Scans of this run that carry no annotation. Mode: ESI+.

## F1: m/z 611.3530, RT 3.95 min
102.067 : 2378
103.037 : 10000
103.074 : 709
124.079 : 1313
131.069 : 1365
133.084 : 9395
134.091 : 785
146.094 : 1225
147.064 : 2045
155.096 : 702
163.094 : 813
175.094 : 1194
177.111 : 5703
191.090 : 850
207.121 : 1208
221.138 : 1214
235.116 : 1178
283.172 : 1156

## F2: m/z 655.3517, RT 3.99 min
102.066 : 1279
103.038 : 7183
124.080 : 1221
131.070 : 1365
133.085 : 7900
146.094 : 1255
147.065 : 1349
168.105 : 930
173.077 : 970
177.111 : 5464
191.092 : 1531
195.089 : 1262
199.121 : 1006
207.122 : 930
221.139 : 1503
235.117 : 1490
283.169 : 930
655.353 : 10000

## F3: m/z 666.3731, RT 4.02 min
103.037 : 10000
104.040 : 1035
131.068 : 1232
133.084 : 7881
147.061 : 2220
168.103 : 903
175.097 : 926
177.112 : 7422
188.105 : 1152
191.092 : 1444
195.092 : 1182
207.121 : 1350
221.136 : 2373
235.115 : 2581
279.141 : 1038
283.175 : 1488
662.852 : 1261
663.334 : 935

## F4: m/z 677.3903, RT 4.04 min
103.038 : 10000
117.087 : 1375
131.070 : 1552
133.086 : 7866
134.085 : 856
147.064 : 2729
163.093 : 853
175.096 : 2251
177.111 : 5024
191.092 : 2115
207.120 : 1298
219.126 : 695
221.140 : 944
235.115 : 2173
265.165 : 740
279.150 : 811
283.172 : 1098
297.152 : 876

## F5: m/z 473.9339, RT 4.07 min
103.038 : 10000
121.084 : 608
131.066 : 1118
133.084 : 6152
134.088 : 700
147.064 : 884
175.093 : 756
177.111 : 3716
178.115 : 726
191.087 : 753
207.051 : 773
207.112 : 838
219.123 : 579
221.135 : 710
235.117 : 1716
283.176 : 1233
393.206 : 674
437.241 : 1528

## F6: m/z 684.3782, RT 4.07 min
103.037 : 10000
117.088 : 828
124.077 : 907
131.068 : 2135
133.085 : 5337
134.084 : 638
146.095 : 1035
147.060 : 1880
163.093 : 1725
168.097 : 797
175.100 : 828
177.111 : 3586
184.096 : 889
191.096 : 880
207.116 : 1113
221.136 : 924
235.122 : 1263
283.181 : 651

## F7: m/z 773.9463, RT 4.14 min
126.020 : 240
227.142 : 220
319.240 : 447
337.250 : 2452
338.255 : 593
462.266 : 9199
463.268 : 2793
464.268 : 823
465.271 : 181
480.276 : 10000
481.280 : 3086
482.277 : 923
483.278 : 193
498.286 : 2969
499.291 : 953
500.289 : 295
516.297 : 1029
517.301 : 286

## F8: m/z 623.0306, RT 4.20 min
287.950 : 485
289.939 : 540
331.952 : 1045
351.957 : 734
353.953 : 488
393.969 : 2154
413.976 : 1146
415.972 : 1257
455.987 : 1839
457.985 : 726
475.994 : 2141
477.988 : 3618
478.985 : 612
540.006 : 10000
541.007 : 1328
558.016 : 3104
559.024 : 538
623.031 : 9402

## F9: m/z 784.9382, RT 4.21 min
319.245 : 578
337.250 : 2715
338.253 : 760
413.263 : 694
462.266 : 9175
463.269 : 2800
464.267 : 872
480.276 : 8257
481.279 : 2737
482.281 : 715
498.286 : 2340
499.294 : 638
516.297 : 715
520.271 : 2405
521.275 : 868
538.278 : 10000
539.285 : 3083
540.283 : 1005

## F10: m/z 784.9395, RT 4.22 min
319.236 : 451
337.250 : 2448
338.253 : 817
413.264 : 433
462.267 : 8970
463.271 : 2686
464.265 : 930
480.275 : 8589
481.279 : 2744
482.272 : 915
498.289 : 2417
499.286 : 702
516.302 : 972
520.271 : 2681
521.275 : 903
538.279 : 10000
539.283 : 2905
540.280 : 1065

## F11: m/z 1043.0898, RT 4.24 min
337.249 : 682
462.267 : 4128
463.272 : 1083
480.277 : 10000
481.280 : 2637
482.276 : 884
498.287 : 5205
499.292 : 1823
500.289 : 618
516.296 : 2715
517.301 : 841
520.265 : 810
538.280 : 7617
539.283 : 2406
540.285 : 678
1031.598 : 3008
1032.600 : 1891
1033.607 : 901

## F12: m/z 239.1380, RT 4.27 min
98.023 : 1160
98.058 : 1658
101.070 : 351
109.026 : 6968
110.029 : 620
116.029 : 576
126.027 : 1035
126.052 : 1614
127.037 : 2067
128.047 : 564
141.027 : 4358
142.030 : 670
155.043 : 900
157.096 : 488
169.060 : 10000
170.060 : 1146
171.080 : 538
193.147 : 450

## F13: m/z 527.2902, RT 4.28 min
126.020 : 1129
148.002 : 8320
208.064 : 982
209.132 : 1404
227.143 : 1714
319.242 : 2126
337.250 : 5991
338.252 : 1620
413.265 : 3020
414.268 : 1187
462.266 : 10000
463.269 : 3125
480.275 : 3718
484.246 : 4451
485.252 : 1432
502.266 : 2598
520.268 : 7476
521.273 : 2338

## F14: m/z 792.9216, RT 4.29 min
319.243 : 655
337.248 : 2478
338.258 : 820
462.266 : 10000
463.268 : 3145
464.260 : 1179
480.277 : 9409
481.274 : 2057
482.281 : 829
498.290 : 2247
500.214 : 1364
518.222 : 775
520.265 : 1305
538.280 : 3621
539.285 : 1482
560.265 : 1401
572.256 : 1241
573.249 : 844

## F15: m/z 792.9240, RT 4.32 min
319.249 : 808
337.247 : 4182
338.259 : 900
462.267 : 9702
463.267 : 3311
464.268 : 1345
480.276 : 10000
481.276 : 3459
482.279 : 897
498.283 : 2947
500.211 : 2034
516.307 : 1126
520.274 : 1917
538.283 : 4402
539.280 : 1486
560.265 : 1998
572.256 : 2153
573.265 : 1517

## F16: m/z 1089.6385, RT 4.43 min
337.255 : 1423
462.263 : 3933
463.267 : 1604
464.270 : 1272
480.283 : 4229
481.286 : 1375
498.291 : 1688
502.297 : 5195
503.299 : 2368
516.309 : 1124
520.309 : 10000
521.309 : 2854
538.319 : 6816
539.321 : 2773
540.312 : 1895
556.339 : 3210
596.321 : 2224
597.326 : 1009

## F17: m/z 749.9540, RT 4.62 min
126.022 : 174
175.147 : 118
201.163 : 184
208.063 : 148
215.179 : 109
316.154 : 111
321.258 : 103
339.267 : 448
340.268 : 105
464.280 : 10000
465.285 : 3105
466.283 : 906
467.284 : 244
480.282 : 108
482.291 : 1727
483.295 : 560
484.293 : 181
500.303 : 255

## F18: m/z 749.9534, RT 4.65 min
126.021 : 146
321.256 : 105
339.267 : 428
340.271 : 118
464.281 : 10000
465.284 : 3032
466.283 : 855
467.284 : 208
482.292 : 1895
483.294 : 530
484.290 : 172
500.302 : 801
501.305 : 237

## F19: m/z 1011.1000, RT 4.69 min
464.281 : 10000
465.287 : 2786
466.287 : 887
480.280 : 617
482.292 : 4741
483.296 : 1667
484.294 : 474
498.288 : 226
500.304 : 4988
501.307 : 1560
502.311 : 421
504.279 : 483
522.286 : 7026
523.292 : 2172
524.290 : 627
999.535 : 259
999.603 : 959
1000.599 : 468

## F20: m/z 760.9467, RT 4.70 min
147.999 : 291
339.266 : 409
462.263 : 282
464.150 : 238
464.281 : 10000
465.284 : 3118
466.282 : 850
480.283 : 241
482.292 : 1611
483.292 : 559
486.264 : 670
500.304 : 804
501.302 : 240
504.268 : 958
505.280 : 380
522.283 : 6768
523.285 : 1848
524.283 : 499

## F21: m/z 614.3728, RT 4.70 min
112.038 : 667
126.020 : 821
130.020 : 910
130.049 : 10000
135.115 : 613
145.097 : 767
147.114 : 1160
159.082 : 708
162.026 : 880
211.154 : 720
213.147 : 684
229.188 : 684
253.191 : 791
269.228 : 726
413.282 : 1451
414.286 : 1071
431.293 : 3755
432.298 : 999

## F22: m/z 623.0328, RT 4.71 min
269.934 : 557
289.943 : 854
291.939 : 545
331.952 : 1388
351.959 : 955
353.953 : 552
393.970 : 2482
413.975 : 1555
415.972 : 1519
455.990 : 2433
457.985 : 728
475.992 : 2308
477.990 : 4076
478.989 : 526
540.006 : 10000
541.009 : 1011
558.018 : 3348
623.032 : 9421

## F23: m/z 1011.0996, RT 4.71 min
462.268 : 323
464.281 : 10000
465.281 : 2262
466.287 : 721
480.275 : 798
482.294 : 5356
483.298 : 1642
484.293 : 379
498.284 : 336
500.301 : 5088
501.304 : 1476
502.300 : 396
504.274 : 395
522.284 : 7310
523.288 : 2357
524.285 : 715
530.258 : 322
999.600 : 748

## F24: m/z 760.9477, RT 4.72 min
148.003 : 274
339.270 : 559
462.271 : 365
464.159 : 290
464.282 : 10000
465.286 : 2856
466.279 : 884
480.272 : 264
482.294 : 1787
483.298 : 427
486.264 : 605
500.301 : 617
501.313 : 263
504.277 : 1091
505.272 : 383
522.284 : 5645
523.291 : 2183
524.282 : 734

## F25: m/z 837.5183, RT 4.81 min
126.021 : 113
250.110 : 105
379.298 : 674
380.302 : 178
504.313 : 4670
505.317 : 1613
506.314 : 529
522.323 : 10000
523.325 : 3269
524.326 : 1036
525.324 : 233
540.335 : 487
541.338 : 151

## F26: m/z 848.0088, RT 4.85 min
379.299 : 573
504.312 : 4771
505.314 : 1427
506.315 : 407
522.183 : 278
522.323 : 10000
523.327 : 3838
524.326 : 1075
526.297 : 479
540.333 : 574
544.304 : 841
545.305 : 262
562.317 : 2336
563.321 : 906
564.312 : 319
580.326 : 7178
581.328 : 2668
582.329 : 902

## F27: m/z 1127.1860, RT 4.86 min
504.316 : 1639
505.315 : 572
522.323 : 10000
523.327 : 3147
524.326 : 1017
525.331 : 284
534.327 : 659
540.332 : 1218
541.336 : 340
562.314 : 509
575.374 : 441
580.328 : 5576
581.331 : 1949
582.327 : 694
1097.676 : 349
1115.693 : 1342
1116.694 : 996
1117.693 : 470

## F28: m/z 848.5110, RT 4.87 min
379.299 : 667
504.312 : 5127
505.317 : 1813
506.316 : 593
522.323 : 10000
523.327 : 3911
524.325 : 1222
525.325 : 252
526.298 : 576
540.336 : 751
544.305 : 1013
545.308 : 310
562.317 : 2837
563.318 : 1049
564.315 : 388
580.328 : 7593
581.329 : 2405
582.330 : 933

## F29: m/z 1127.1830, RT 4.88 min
504.313 : 1517
505.315 : 548
522.324 : 10000
523.327 : 3386
524.325 : 1040
525.332 : 231
534.322 : 478
540.335 : 1197
541.334 : 444
562.310 : 522
575.373 : 467
580.326 : 6001
581.329 : 1956
582.331 : 826
1097.670 : 318
1115.689 : 1237
1116.695 : 921
1117.697 : 507

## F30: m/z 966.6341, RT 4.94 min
126.021 : 242
250.113 : 188
253.195 : 229
355.261 : 206
373.271 : 843
374.278 : 284
379.299 : 1212
380.301 : 351
502.296 : 235
504.313 : 7051
505.315 : 2435
506.316 : 740
520.305 : 323
522.323 : 10000
523.325 : 3374
524.323 : 1008
525.321 : 184
540.335 : 362

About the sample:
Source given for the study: animalia
Mass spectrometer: maXis
Preparation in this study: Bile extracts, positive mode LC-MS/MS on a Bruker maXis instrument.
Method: positive mode LC-MS/MS, maXis
Material: bile
Dataset: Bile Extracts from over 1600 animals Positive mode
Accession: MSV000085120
